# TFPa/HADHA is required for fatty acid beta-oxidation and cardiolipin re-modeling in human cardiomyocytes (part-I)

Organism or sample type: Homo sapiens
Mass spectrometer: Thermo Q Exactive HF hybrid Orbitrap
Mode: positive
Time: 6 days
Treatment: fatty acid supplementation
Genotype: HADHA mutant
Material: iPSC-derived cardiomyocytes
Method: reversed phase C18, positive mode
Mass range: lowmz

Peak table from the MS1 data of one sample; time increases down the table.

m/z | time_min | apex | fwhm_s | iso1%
778.5895 | 5.83 | 2.3e5 | 4 | 66
574.5173 | 5.83 | 1.8e5 | 3 | 46
721.5067 | 5.83 | 1.5e5 | 5 | -
213.2305 | 5.83 | 1.3e5 | 4 | -
125.0710 | 5.83 | 1.3e5 | 20 | -
170.1174 | 5.83 | 5.1e4 | 13 | -
963.5873 | 5.84 | 2.2e5 | 4 | 66
279.1451 | 5.84 | 2.1e5 | 16 | -
185.1149 | 5.84 | 1.5e5 | 2 | -
136.0872 | 5.84 | 5.0e4 | 25 | -
282.1678 | 5.84 | 4.8e4 | 8 | -
165.8609 | 5.84 | 4.8e4 | 2 | -
722.5029 | 5.85 | 1.4e5 | 5 | -
1075.7112 | 5.85 | 9.2e4 | 3 | -
186.0447 | 5.85 | 6.0e4 | 7 | -
196.1795 | 5.87 | 1.9e5 | 4 | -
149.0307 | 5.87 | 1.3e5 | 4 | -
210.9061 | 5.87 | 5.4e4 | 3 | -
128.1069 | 5.87 | 5.0e4 | 5 | -
724.5259 | 5.88 | 2.1e5 | 5 | 54
746.5067 | 5.88 | 1.6e5 | 3 | -
770.5678 | 5.88 | 1.1e5 | 4 | -
133.1416 | 5.88 | 5.1e4 | 6 | -
199.1828 | 5.89 | 5.6e4 | 12 | -
138.0914 | 5.89 | 2.0e5 | 74 | -
197.1676 | 5.89 | 9.9e4 | 8 | -
366.2502 | 5.89 | 6.2e4 | 4 | -
759.6368 | 5.90 | 1.7e5 | 5 | -
326.2230 | 5.90 | 1.6e5 | 4 | -
854.4808 | 5.90 | 1.3e5 | 2 | -
192.0735 | 5.90 | 1.0e5 | 14 | -
838.6321 | 5.90 | 1.0e5 | 3 | -
214.1121 | 5.91 | 2.1e5 | 15 | -
130.1665 | 5.91 | 1.4e5 | 6 | -
214.1273 | 5.91 | 5.1e4 | 5 | -
214.1485 | 5.92 | 1.8e5 | 5 | -
214.0319 | 5.92 | 1.8e5 | 9 | -
214.9513 | 5.92 | 1.2e5 | 4 | -
213.2331 | 5.92 | 1.2e5 | 4 | -
172.1332 | 5.92 | 5.6e4 | 7 | -
159.0267 | 5.92 | 5.6e4 | 8 | -
315.2101 | 5.92 | 5.4e4 | 6 | -
160.0146 | 5.92 | 4.8e4 | 7 | -
172.1526 | 5.92 | 4.7e4 | 14 | -
196.1799 | 5.92 | 1.7e5 | 10 | -
142.9964 | 5.92 | 1.6e5 | 9 | -
228.2323 | 5.92 | 1.1e5 | 5 | -
324.2284 | 5.93 | 5.2e4 | 6 | -
580.2960 | 5.94 | 2.1e5 | 2 | -
754.5651 | 5.94 | 1.3e5 | 5 | -
210.3154 | 5.94 | 1.3e5 | 6 | -
318.1182 | 5.94 | 1.2e5 | 9 | -
778.5750 | 5.94 | 1.2e5 | 3 | -
281.8428 | 5.94 | 1.0e5 | 3 | -
205.0806 | 5.94 | 8.7e4 | 3 | -
362.0176 | 5.94 | 7.6e4 | 7 | -
391.2997 | 5.94 | 5.5e4 | 7 | -
188.0615 | 5.95 | 8.7e4 | 4 | -
210.9061 | 5.95 | 5.9e4 | 23 | -
784.5831 | 5.95 | 5.3e4 | 4 | -
419.3153 | 5.95 | 1.4e5 | 15 | -
232.1138 | 5.95 | 5.1e4 | 9 | -
803.5416 | 5.96 | 5.7e4 | 3 | -
276.8787 | 5.96 | 5.6e4 | 5 | -
178.0951 | 5.97 | 1.2e5 | 2 | -
130.1492 | 5.97 | 4.8e4 | 5 | -
128.9536 | 5.98 | 8.9e4 | 3 | -
266.8496 | 5.98 | 5.6e4 | 5 | -
282.1677 | 5.98 | 5.4e4 | 14 | -
258.1154 | 5.98 | 5.3e4 | 3 | -
196.1592 | 5.99 | 2.0e5 | 45 | -
568.5664 | 5.99 | 1.3e5 | 5 | -
186.1855 | 5.99 | 7.2e4 | 29 | -
282.2793 | 5.99 | 4.8e4 | 17 | -
217.9669 | 5.99 | 1.3e5 | 3 | -
220.0511 | 5.99 | 5.9e4 | 9 | -
294.9391 | 5.99 | 5.7e4 | 9 | -
144.1383 | 6.00 | 1.0e5 | 15 | -
149.0297 | 6.01 | 1.7e5 | 4 | -
190.0500 | 6.01 | 1.4e5 | 2 | -
324.1995 | 6.01 | 1.1e5 | 9 | -
125.9863 | 6.01 | 9.5e4 | 5 | -
146.1540 | 6.01 | 8.5e4 | 3 | -
410.8564 | 6.01 | 7.3e4 | 10 | -
268.8644 | 6.02 | 8.5e4 | 14 | -
430.2438 | 6.02 | 5.0e4 | 7 | -
277.9104 | 6.02 | 1.0e5 | 4 | -
214.1462 | 6.03 | 1.9e5 | 10 | -
214.0637 | 6.03 | 1.5e5 | 4 | -
301.1946 | 6.03 | 1.1e5 | 5 | -
151.0965 | 6.03 | 6.3e4 | 4 | -
284.9100 | 6.03 | 4.7e4 | 5 | -
217.9685 | 6.04 | 1.5e5 | 13 | -
214.1176 | 6.04 | 1.2e5 | 4 | -
213.2340 | 6.04 | 1.2e5 | 5 | -
130.0499 | 6.04 | 8.6e4 | 3 | -
157.1699 | 6.04 | 5.3e4 | 9 | -
351.9890 | 6.05 | 1.1e5 | 3 | -
150.0232 | 6.05 | 5.3e4 | 5 | -
359.0994 | 6.05 | 5.2e4 | 4 | -
225.8815 | 6.05 | 4.6e4 | 4 | -
814.6321 | 6.05 | 2.1e5 | 3 | 45
792.5513 | 6.06 | 2.2e5 | 4 | 25
264.8525 | 6.07 | 7.6e4 | 19 | -
796.5838 | 6.08 | 5.7e4 | 3 | -
814.5332 | 6.08 | 1.6e5 | 3 | 71
130.1537 | 6.09 | 1.9e5 | 12 | -
199.1805 | 6.09 | 1.3e5 | 9 | -
136.0216 | 6.09 | 8.5e4 | 8 | -
324.2278 | 6.09 | 5.5e4 | 4 | -
145.1781 | 6.09 | 4.7e4 | 12 | -
1072.3047 | 6.10 | 1.3e5 | 4 | 91
346.8807 | 6.10 | 5.2e4 | 15 | -
480.3951 | 6.11 | 9.1e4 | 3 | -
159.0267 | 6.11 | 5.7e4 | 4 | -
210.3127 | 6.12 | 1.6e5 | 10 | -
200.1919 | 6.12 | 1.4e5 | 5 | -
258.1153 | 6.12 | 8.4e4 | 12 | -
184.1698 | 6.12 | 5.3e4 | 3 | -
217.0978 | 6.12 | 5.1e4 | 7 | -
160.0145 | 6.12 | 5.0e4 | 4 | -
152.1069 | 6.12 | 4.9e4 | 5 | -
214.0536 | 6.12 | 4.8e4 | 9 | -
560.4706 | 6.12 | 4.8e4 | 7 | -
214.9528 | 6.13 | 1.9e5 | 6 | -
213.2307 | 6.13 | 1.8e5 | 5 | -
130.1533 | 6.13 | 1.8e5 | 6 | -
301.1945 | 6.13 | 1.3e5 | 3 | -
339.2361 | 6.13 | 1.1e5 | 7 | -
720.5534 | 6.14 | 1.0e5 | 4 | -
214.1157 | 6.14 | 7.2e4 | 5 | -
128.9535 | 6.14 | 4.7e4 | 4 | -
149.0164 | 6.14 | 1.7e5 | 6 | -
210.3155 | 6.14 | 1.1e5 | 4 | -
448.3501 | 6.14 | 9.8e4 | 3 | -
136.1121 | 6.14 | 8.8e4 | 13 | -
372.7381 | 6.14 | 8.0e4 | 10 | -
222.8792 | 6.14 | 5.2e4 | 10 | -
196.1612 | 6.15 | 1.6e5 | 3 | -
125.9863 | 6.15 | 1.0e5 | 3 | -
359.0995 | 6.15 | 5.1e4 | 3 | -
382.2858 | 6.15 | 5.0e4 | 8 | -
131.1562 | 6.16 | 1.3e5 | 4 | -
696.6495 | 6.16 | 1.0e5 | 2 | -
220.0511 | 6.16 | 7.9e4 | 4 | -
279.0938 | 6.16 | 4.7e4 | 6 | -
362.9266 | 6.16 | 4.7e4 | 18 | -
588.5330 | 6.17 | 1.1e5 | 3 | -
566.5503 | 6.17 | 9.5e4 | 3 | -
179.1432 | 6.17 | 8.8e4 | 12 | -
515.4129 | 6.18 | 9.5e4 | 8 | -
172.1526 | 6.19 | 8.2e4 | 4 | -
294.8656 | 6.19 | 4.6e4 | 4 | -
441.2972 | 6.20 | 1.3e5 | 2 | -
308.2069 | 6.20 | 1.1e5 | 3 | -
436.3256 | 6.20 | 9.0e4 | 18 | -
279.1357 | 6.20 | 8.8e4 | 7 | -
310.2010 | 6.20 | 5.7e4 | 4 | -
790.5320 | 6.21 | 1.3e5 | 3 | -
194.1488 | 6.21 | 5.6e4 | 4 | -
174.1276 | 6.21 | 4.8e4 | 3 | -
768.5505 | 6.21 | 1.8e5 | 4 | -
776.5556 | 6.21 | 1.4e5 | 3 | -
156.1382 | 6.21 | 8.2e4 | 5 | -
161.1171 | 6.21 | 5.0e4 | 8 | -
359.0996 | 6.22 | 5.1e4 | 13 | -
210.3149 | 6.23 | 1.4e5 | 9 | -
214.1121 | 6.23 | 1.3e5 | 8 | -
798.5371 | 6.23 | 8.9e4 | 4 | -
170.1175 | 6.23 | 5.0e4 | 12 | -
214.0708 | 6.24 | 1.7e5 | 4 | -
157.1165 | 6.24 | 1.1e5 | 6 | -
284.9103 | 6.24 | 5.2e4 | 10 | -
324.2275 | 6.24 | 5.0e4 | 5 | -
184.1444 | 6.24 | 1.3e5 | 3 | -
274.8813 | 6.24 | 9.5e4 | 14 | -
765.5762 | 6.24 | 9.1e4 | 4 | -
158.1903 | 6.24 | 4.8e4 | 10 | -
222.8792 | 6.25 | 8.1e4 | 21 | -
188.0613 | 6.25 | 7.8e4 | 2 | -
151.0964 | 6.27 | 9.4e4 | 5 | -
146.1540 | 6.27 | 8.6e4 | 3 | -
130.1532 | 6.27 | 1.8e5 | 7 | -
279.1450 | 6.27 | 1.7e5 | 13 | -
142.9481 | 6.27 | 1.3e5 | 6 | -
430.2437 | 6.27 | 9.3e4 | 5 | -
237.0763 | 6.28 | 1.2e5 | 2 | -
351.9885 | 6.28 | 8.8e4 | 8 | -
266.8495 | 6.28 | 8.5e4 | 9 | -
353.2517 | 6.29 | 1.7e5 | 3 | -
415.2724 | 6.29 | 1.5e5 | 3 | -
326.2229 | 6.29 | 1.2e5 | 4 | -
441.2975 | 6.29 | 9.8e4 | 6 | -
335.8685 | 6.29 | 4.8e4 | 9 | -
136.0216 | 6.29 | 4.6e4 | 9 | -
136.0871 | 6.29 | 4.6e4 | 8 | -
178.0950 | 6.30 | 1.4e5 | 3 | -
342.8690 | 6.30 | 9.6e4 | 4 | -
136.0618 | 6.30 | 5.8e4 | 21 | -
438.3484 | 6.30 | 5.8e4 | 4 | -
